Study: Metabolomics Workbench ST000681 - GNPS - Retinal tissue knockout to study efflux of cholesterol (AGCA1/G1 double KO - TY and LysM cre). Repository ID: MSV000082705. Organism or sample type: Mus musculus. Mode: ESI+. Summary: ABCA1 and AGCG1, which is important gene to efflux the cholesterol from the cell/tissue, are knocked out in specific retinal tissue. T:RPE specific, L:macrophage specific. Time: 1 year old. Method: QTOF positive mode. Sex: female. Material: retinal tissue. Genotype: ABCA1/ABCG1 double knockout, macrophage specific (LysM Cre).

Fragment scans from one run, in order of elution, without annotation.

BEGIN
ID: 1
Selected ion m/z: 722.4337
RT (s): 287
m/z (Th)	Relative %
722.428	100
720.128	1
621.310	28
565.247	2
539.445	1
509.184	2
102.128	15
101.108	1
END

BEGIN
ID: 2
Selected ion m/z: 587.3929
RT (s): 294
m/z (Th)	Relative %
587.392	11
458.422	100
419.315	5
325.310	28
174.149	6
END

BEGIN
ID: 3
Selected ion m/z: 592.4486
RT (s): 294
m/z (Th)	Relative %
592.451	100
587.391	12
534.354	1
458.420	37
419.317	2
418.314	1
325.310	7
END

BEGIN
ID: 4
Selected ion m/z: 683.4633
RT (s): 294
m/z (Th)	Relative %
683.464	88
638.340	6
623.317	4
621.312	100
591.302	3
565.249	29
535.239	4
509.187	24
479.178	2
453.124	6
377.092	3
335.178	3
279.117	3
223.053	3
59.063	8
END

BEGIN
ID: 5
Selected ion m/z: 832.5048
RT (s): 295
m/z (Th)	Relative %
832.515	20
683.464	100
647.501	16
623.321	4
621.308	34
565.246	7
509.187	5
END

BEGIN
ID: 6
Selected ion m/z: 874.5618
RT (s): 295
m/z (Th)	Relative %
874.565	75
857.519	7
832.514	51
683.463	100
647.507	45
623.305	2
621.308	26
597.487	49
565.246	5
509.178	4
442.298	3
441.299	2
414.272	2
413.271	3
313.277	3
59.063	2
END

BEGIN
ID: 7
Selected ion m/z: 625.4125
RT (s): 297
m/z (Th)	Relative %
579.529	9
579.472	4
579.428	7
579.371	3
579.296	16
301.139	100
END

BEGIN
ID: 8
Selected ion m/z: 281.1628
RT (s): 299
m/z (Th)	Relative %
207.091	15
206.088	5
205.087	3
151.028	100
150.026	75
149.023	58
123.034	4
122.031	3
121.029	3
END

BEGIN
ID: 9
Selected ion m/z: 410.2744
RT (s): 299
m/z (Th)	Relative %
410.274	23
393.392	4
393.304	3
281.201	4
281.165	18
239.152	3
207.092	17
206.088	7
205.085	4
175.134	4
168.036	3
151.028	100
150.026	87
149.023	61
132.138	11
115.077	3
87.046	3
59.062	3
END

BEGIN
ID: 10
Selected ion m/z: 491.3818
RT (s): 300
m/z (Th)	Relative %
491.387	69
487.409	8
487.346	71
487.151	6
470.437	6
431.289	7
431.266	14
410.398	6
410.279	48
393.382	6
375.209	52
319.144	14
281.169	10
263.082	10
151.028	8
149.027	8
101.107	6
59.063	100
END

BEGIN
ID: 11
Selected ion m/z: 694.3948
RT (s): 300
m/z (Th)	Relative %
694.399	54
677.538	5
579.536	100
491.459	3
491.392	45
491.289	3
487.415	5
487.378	4
487.347	15
474.310	4
431.276	7
410.276	10
410.221	4
407.261	4
375.209	12
319.148	5
263.083	2
74.097	7
END

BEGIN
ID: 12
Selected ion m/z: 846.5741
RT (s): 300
m/z (Th)	Relative %
846.573	17
722.535	100
722.430	17
694.396	4
579.533	7
184.072	15
END

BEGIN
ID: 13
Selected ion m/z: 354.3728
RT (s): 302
m/z (Th)	Relative %
354.373	100
337.221	10
313.209	3
313.150	11
309.230	4
284.294	8
205.084	12
203.130	2
191.070	4
175.134	4
149.023	89
87.045	4
59.051	6
END

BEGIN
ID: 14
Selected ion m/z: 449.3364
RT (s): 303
m/z (Th)	Relative %
449.340	27
425.355	4
391.288	16
279.158	3
167.034	3
149.023	40
59.063	100
END

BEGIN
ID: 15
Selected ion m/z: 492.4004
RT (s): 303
m/z (Th)	Relative %
492.400	8
475.304	3
475.288	4
449.410	5
449.339	100
449.231	5
425.361	3
425.341	4
425.213	3
408.341	3
391.281	33
363.171	7
279.162	12
251.042	4
167.033	11
149.022	42
102.128	34
59.063	12
END

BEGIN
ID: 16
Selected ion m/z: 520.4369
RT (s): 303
m/z (Th)	Relative %
492.394	21
492.343	7
492.297	7
475.316	8
475.291	5
449.413	4
449.337	100
425.389	7
425.342	7
419.248	6
391.285	50
363.185	11
354.365	6
279.166	13
251.042	7
167.034	4
149.025	22
88.112	32
END

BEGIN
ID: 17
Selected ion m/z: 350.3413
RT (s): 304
m/z (Th)	Relative %
350.340	27
340.356	100
337.206	4
337.155	3
301.142	53
END

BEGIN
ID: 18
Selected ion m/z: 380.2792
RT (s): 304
m/z (Th)	Relative %
350.339	44
350.258	2
340.355	100
340.292	2
340.224	2
337.209	7
301.141	51
251.043	2
195.124	3
115.074	2
102.128	63
60.083	3
END

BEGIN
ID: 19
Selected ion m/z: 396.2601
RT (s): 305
m/z (Th)	Relative %
396.257	14
380.389	2
380.356	6
380.298	4
380.266	12
379.340	4
350.341	45
340.359	100
337.219	3
337.205	7
323.205	2
301.139	52
279.098	4
251.045	4
151.098	2
115.077	3
101.059	5
59.063	7
END

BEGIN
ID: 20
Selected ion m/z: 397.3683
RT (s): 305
m/z (Th)	Relative %
397.372	3
380.279	9
380.244	4
379.340	6
379.241	8
350.343	54
343.331	3
340.355	100
340.321	2
337.217	6
323.334	3
301.141	51
297.164	5
279.096	4
251.047	6
119.026	3
59.062	5
END

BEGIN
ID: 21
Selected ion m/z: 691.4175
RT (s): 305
m/z (Th)	Relative %
691.425	10
675.540	66
675.436	8
675.399	3
413.265	100
396.262	3
340.358	4
301.140	17
184.072	42
END

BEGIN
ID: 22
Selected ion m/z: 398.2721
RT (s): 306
m/z (Th)	Relative %
398.277	18
381.371	15
367.373	100
367.353	25
367.280	13
367.261	73
367.229	47
367.202	13
322.309	33
322.294	12
280.103	11
177.163	9
175.129	26
156.142	11
149.029	8
149.020	11
102.130	9
59.063	94
END

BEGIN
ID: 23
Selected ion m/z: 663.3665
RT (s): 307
m/z (Th)	Relative %
663.368	15
621.422	3
621.312	100
579.293	3
565.248	17
509.185	24
453.121	7
415.179	2
335.180	4
301.142	10
279.114	4
271.206	3
223.051	4
59.063	4
END

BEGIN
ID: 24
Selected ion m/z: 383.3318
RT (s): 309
m/z (Th)	Relative %
383.330	100
366.268	1
353.356	59
353.265	5
353.252	1
353.226	3
353.205	7
309.219	2
309.135	2
301.143	28
239.174	1
232.162	1
163.147	3
157.096	2
149.135	2
117.087	2
87.046	1
81.073	2
END

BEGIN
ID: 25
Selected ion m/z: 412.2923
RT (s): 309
m/z (Th)	Relative %
412.290	19
395.422	4
395.380	13
395.282	4
395.260	8
383.333	100
383.279	5
383.226	4
383.141	2
353.359	48
353.329	3
353.263	3
301.142	28
175.130	5
117.092	3
87.045	3
59.063	6
59.051	7
END

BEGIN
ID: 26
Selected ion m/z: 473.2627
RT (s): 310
m/z (Th)	Relative %
451.425	17
451.374	21
433.347	27
433.327	80
416.215	15
412.427	18
412.375	19
412.317	14
412.287	15
395.393	25
395.254	19
383.328	100
383.227	30
353.364	37
301.144	15
275.165	15
149.021	40
59.062	80
END

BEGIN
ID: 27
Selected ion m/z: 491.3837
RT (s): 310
m/z (Th)	Relative %
473.425	19
473.349	27
473.266	74
451.362	14
433.331	72
416.211	25
412.375	18
412.285	14
395.399	16
395.267	17
383.328	93
353.370	19
353.350	24
301.141	27
275.161	23
149.022	32
101.070	13
59.063	100
END

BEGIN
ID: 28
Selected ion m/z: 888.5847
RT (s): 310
m/z (Th)	Relative %
888.579	10
876.558	58
859.532	12
701.560	57
678.507	4
599.503	100
313.273	7
184.072	8
END

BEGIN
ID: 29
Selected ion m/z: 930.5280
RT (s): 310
m/z (Th)	Relative %
930.526	100
888.577	10
876.660	1
876.556	30
859.539	5
843.493	3
745.514	10
723.534	2
701.557	24
678.509	2
611.500	1
599.503	37
313.272	1
207.998	7
184.070	1
END

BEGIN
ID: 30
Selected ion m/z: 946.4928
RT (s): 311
m/z (Th)	Relative %
946.493	20
930.526	100
888.580	3
876.553	15
859.532	3
843.488	3
745.509	16
723.538	4
701.557	12
599.502	18
531.213	8
207.998	6
END

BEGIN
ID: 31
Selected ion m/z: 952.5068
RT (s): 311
m/z (Th)	Relative %
952.501	38
946.485	36
930.524	100
888.596	4
876.549	14
865.481	5
859.455	6
843.495	2
745.518	14
723.539	3
701.553	10
599.502	13
531.218	20
207.998	3
END

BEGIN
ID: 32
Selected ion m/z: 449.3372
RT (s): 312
m/z (Th)	Relative %
449.337	15
391.284	19
279.159	5
167.033	7
149.023	100
59.063	43
END

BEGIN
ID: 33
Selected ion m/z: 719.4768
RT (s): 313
m/z (Th)	Relative %
719.477	8
702.494	3
702.469	8
702.422	15
496.277	4
464.446	7
464.388	9
464.362	8
449.336	100
391.287	48
339.350	3
279.154	14
219.173	18
184.073	7
171.139	3
167.044	3
167.030	4
149.023	57
END

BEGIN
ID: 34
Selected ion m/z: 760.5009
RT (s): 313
m/z (Th)	Relative %
760.507	5
723.542	100
702.568	4
664.468	27
540.474	24
449.336	2
184.073	3
END

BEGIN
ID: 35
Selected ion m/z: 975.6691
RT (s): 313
m/z (Th)	Relative %
975.667	69
900.634	2
900.565	6
900.512	3
900.473	6
883.534	6
808.600	2
808.509	51
760.590	6
760.459	2
723.532	46
702.556	2
664.468	8
623.501	100
540.479	6
59.063	3
END

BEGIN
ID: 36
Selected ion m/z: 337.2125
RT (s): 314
m/z (Th)	Relative %
317.117	4
279.086	2
207.093	3
151.028	16
150.026	12
149.022	7
59.062	100
END

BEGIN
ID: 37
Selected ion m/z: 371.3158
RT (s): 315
m/z (Th)	Relative %
371.315	2
358.369	29
341.364	19
341.095	19
340.359	100
340.177	4
337.240	5
337.210	12
323.221	3
317.126	3
281.205	3
274.974	4
247.051	3
177.132	3
147.066	3
129.053	3
59.062	16
57.071	2
END

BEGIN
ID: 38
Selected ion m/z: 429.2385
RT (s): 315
m/z (Th)	Relative %
429.239	25
371.359	3
371.202	5
358.370	30
358.211	3
354.349	4
341.373	7
341.360	10
341.097	13
340.353	100
340.175	3
337.217	14
337.206	4
317.116	6
292.979	4
207.086	3
147.063	5
59.063	7
END

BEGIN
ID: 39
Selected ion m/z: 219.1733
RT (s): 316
m/z (Th)	Relative %
219.174	100
203.150	8
203.137	10
195.055	7
188.115	4
177.039	7
161.131	8
145.099	4
134.997	11
133.099	12
133.060	6
128.061	7
121.100	9
119.083	11
116.992	4
115.066	12
98.975	20
56.970	4
END

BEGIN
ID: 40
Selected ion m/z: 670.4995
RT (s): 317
m/z (Th)	Relative %
653.441	86
653.379	5
597.326	7
523.456	3
523.325	3
523.260	100
410.390	3
410.325	4
410.284	4
385.291	4
253.116	5
215.082	10
159.079	55
159.020	10
149.022	20
144.056	3
131.085	5
119.085	49
END

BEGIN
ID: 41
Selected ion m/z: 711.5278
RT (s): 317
m/z (Th)	Relative %
670.566	3
670.469	38
653.443	100
597.317	5
533.346	2
523.351	4
523.261	45
519.391	2
519.373	2
410.400	2
410.297	3
385.291	3
215.083	4
159.079	11
159.019	3
149.022	3
119.084	6
59.062	18
END

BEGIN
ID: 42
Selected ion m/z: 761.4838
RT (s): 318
m/z (Th)	Relative %
736.529	100
718.521	6
711.493	17
688.387	2
670.469	3
653.446	5
632.337	4
576.506	10
219.174	11
184.073	8
END

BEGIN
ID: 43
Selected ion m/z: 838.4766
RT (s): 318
m/z (Th)	Relative %
838.478	100
828.555	89
780.545	2
778.540	56
736.531	7
184.072	16
END

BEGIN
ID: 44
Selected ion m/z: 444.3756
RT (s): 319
m/z (Th)	Relative %
444.377	12
427.382	6
417.339	10
417.250	26
417.164	100
371.229	6
361.097	12
361.083	7
335.186	10
335.167	8
279.106	8
271.212	5
229.000	17
223.052	12
215.149	9
203.125	8
147.116	30
59.063	5
END

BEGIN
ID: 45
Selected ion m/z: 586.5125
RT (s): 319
m/z (Th)	Relative %
586.510	24
444.391	4
444.329	4
427.376	19
417.235	6
417.165	100
400.345	8
368.314	7
361.103	4
361.085	7
335.191	5
335.175	10
279.117	4
229.002	6
203.129	10
159.078	6
147.116	9
87.047	5
END

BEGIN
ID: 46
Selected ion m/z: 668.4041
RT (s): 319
m/z (Th)	Relative %
668.401	18
651.383	100
595.322	61
586.421	21
551.478	9
444.399	5
444.315	6
427.381	8
417.251	5
417.162	55
361.098	6
309.180	5
279.110	7
253.123	11
231.080	10
215.144	14
203.128	5
159.080	22
END

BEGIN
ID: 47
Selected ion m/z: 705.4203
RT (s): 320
m/z (Th)	Relative %
701.562	100
651.381	6
595.320	5
417.160	2
185.075	4
184.073	76
END

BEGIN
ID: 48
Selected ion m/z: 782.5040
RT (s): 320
m/z (Th)	Relative %
758.601	4
758.510	64
723.465	2
705.525	71
704.523	100
701.561	55
699.435	11
651.381	4
595.313	3
564.331	2
219.172	2
185.074	2
184.073	14
132.139	3
129.100	3
END

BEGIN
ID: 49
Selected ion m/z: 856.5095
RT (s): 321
m/z (Th)	Relative %
856.503	24
834.531	81
812.535	12
795.528	4
784.518	5
693.486	7
671.498	6
649.522	100
623.506	42
599.506	4
END

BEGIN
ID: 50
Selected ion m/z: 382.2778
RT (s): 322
m/z (Th)	Relative %
366.367	91
366.258	100
365.344	7
365.218	11
349.336	9
347.251	18
284.293	15
279.087	33
231.157	13
203.129	16
149.043	6
137.131	7
115.078	25
88.115	9
87.045	27
59.063	9
59.050	11
57.035	7
END

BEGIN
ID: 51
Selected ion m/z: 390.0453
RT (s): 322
m/z (Th)	Relative %
382.364	40
382.313	28
382.287	92
382.242	100
382.198	34
366.393	31
366.370	79
366.272	17
366.253	89
366.207	19
365.222	15
365.206	37
349.286	25
279.105	16
231.160	25
175.130	30
149.034	19
135.115	18
END

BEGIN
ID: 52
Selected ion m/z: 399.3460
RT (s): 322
m/z (Th)	Relative %
390.315	30
390.240	24
382.327	13
382.306	11
382.281	14
382.251	36
367.337	12
366.374	100
366.257	70
366.165	16
365.254	16
365.211	12
299.165	14
279.087	10
231.160	10
221.126	12
143.069	15
59.063	22
END

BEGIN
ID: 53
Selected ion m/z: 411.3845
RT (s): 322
m/z (Th)	Relative %
399.360	23
399.305	32
399.283	24
399.238	24
399.210	24
390.262	55
382.354	23
382.301	47
382.238	100
381.322	23
366.375	98
366.258	84
366.238	30
299.146	34
279.103	30
279.084	22
199.072	41
59.063	42
END

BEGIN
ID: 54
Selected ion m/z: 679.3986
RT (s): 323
m/z (Th)	Relative %
653.437	54
621.460	2
621.344	100
509.188	3
415.182	4
119.086	2
59.062	18
END

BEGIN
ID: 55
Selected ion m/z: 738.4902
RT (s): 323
m/z (Th)	Relative %
738.486	31
679.511	3
679.375	100
653.440	23
621.342	51
88.111	2
END

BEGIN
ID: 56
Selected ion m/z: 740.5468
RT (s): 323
m/z (Th)	Relative %
740.545	100
738.577	2
738.543	4
738.490	26
679.477	2
679.367	76
653.582	2
653.437	17
621.345	34
597.478	2
556.500	4
549.491	3
88.113	16
END

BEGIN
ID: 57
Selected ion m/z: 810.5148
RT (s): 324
m/z (Th)	Relative %
810.524	100
800.522	10
740.547	5
679.371	2
669.489	20
625.519	88
339.289	7
END

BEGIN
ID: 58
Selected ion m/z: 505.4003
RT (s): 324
m/z (Th)	Relative %
505.397	15
447.345	45
447.292	5
429.369	100
429.232	4
411.364	3
401.333	3
307.188	4
289.180	5
205.121	3
167.031	2
165.091	11
163.113	3
149.022	28
59.063	34
END

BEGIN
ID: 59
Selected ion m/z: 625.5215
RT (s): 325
m/z (Th)	Relative %
625.516	100
534.464	4
534.443	2
534.358	1
505.456	3
505.423	15
505.320	2
447.406	1
447.347	16
429.371	31
429.254	2
393.299	2
339.285	10
265.254	1
203.173	1
165.091	1
149.023	1
59.063	4
END

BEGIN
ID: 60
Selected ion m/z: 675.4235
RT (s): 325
m/z (Th)	Relative %
675.417	11
625.515	100
534.449	3
505.437	4
505.400	6
447.349	10
429.370	17
339.289	12
END

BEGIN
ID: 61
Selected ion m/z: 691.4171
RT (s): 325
m/z (Th)	Relative %
691.413	6
689.558	100
675.432	4
625.519	12
413.264	16
301.138	5
184.073	46
END

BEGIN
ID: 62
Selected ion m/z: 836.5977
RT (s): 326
m/z (Th)	Relative %
788.536	17
778.539	4
771.517	9
730.534	2
728.521	8
689.557	3
651.530	10
599.502	100
313.274	9
END

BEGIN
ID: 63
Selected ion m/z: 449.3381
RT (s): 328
m/z (Th)	Relative %
449.341	7
391.285	21
301.143	4
279.159	7
167.033	9
149.023	100
59.062	15
END

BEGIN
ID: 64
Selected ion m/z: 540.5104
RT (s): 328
m/z (Th)	Relative %
540.514	7
523.387	4
449.343	29
391.281	38
327.191	3
301.147	5
301.130	3
279.159	12
191.098	2
184.072	4
167.033	9
149.023	100
59.061	7
END

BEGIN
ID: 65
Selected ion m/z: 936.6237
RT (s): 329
m/z (Th)	Relative %
936.624	30
900.555	29
878.570	100
841.481	9
717.488	13
184.073	9
END

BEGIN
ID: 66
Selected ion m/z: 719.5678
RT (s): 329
m/z (Th)	Relative %
719.570	67
692.521	100
482.458	2
464.445	7
264.271	11
184.072	75
END

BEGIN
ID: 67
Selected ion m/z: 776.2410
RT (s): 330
m/z (Th)	Relative %
776.237	13
741.202	2
719.569	100
717.453	2
692.523	83
503.106	4
464.446	6
445.116	5
429.083	4
371.099	10
359.027	2
355.069	9
297.083	2
264.267	6
184.073	62
END

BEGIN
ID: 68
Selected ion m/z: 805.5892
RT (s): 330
m/z (Th)	Relative %
786.513	99
776.233	3
719.572	11
692.519	7
645.488	100
601.519	43
385.275	4
185.076	11
184.072	74
END

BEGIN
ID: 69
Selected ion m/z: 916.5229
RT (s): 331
m/z (Th)	Relative %
916.526	81
880.577	100
857.451	14
733.456	2
695.502	2
186.077	2
185.075	6
184.072	19
END

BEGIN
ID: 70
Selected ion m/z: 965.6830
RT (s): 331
m/z (Th)	Relative %
916.526	100
880.574	37
878.568	38
857.450	24
733.462	4
184.073	5
END

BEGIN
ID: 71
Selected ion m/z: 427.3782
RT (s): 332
m/z (Th)	Relative %
427.381	62
410.420	3
410.400	8
410.285	3
315.260	9
315.242	6
301.137	4
203.126	100
185.115	20
149.096	8
139.115	37
131.085	3
123.076	3
121.102	14
71.087	8
62.986	4
59.064	9
57.072	6
END

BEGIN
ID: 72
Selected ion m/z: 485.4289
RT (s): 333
m/z (Th)	Relative %
485.432	56
468.322	13
427.380	42
427.351	3
427.329	15
427.309	5
427.276	4
427.256	11
427.217	4
410.407	11
410.390	4
410.288	8
315.253	17
301.153	3
203.129	100
139.113	17
101.057	4
59.063	95
END

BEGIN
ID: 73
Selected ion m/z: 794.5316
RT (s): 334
m/z (Th)	Relative %
794.533	100
762.594	17
762.510	97
736.496	58
704.523	14
621.489	84
609.524	77
595.474	48
577.511	3
387.288	2
337.276	4
335.257	2
184.073	7
END

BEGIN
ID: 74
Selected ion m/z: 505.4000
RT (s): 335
m/z (Th)	Relative %
59.062	100
END
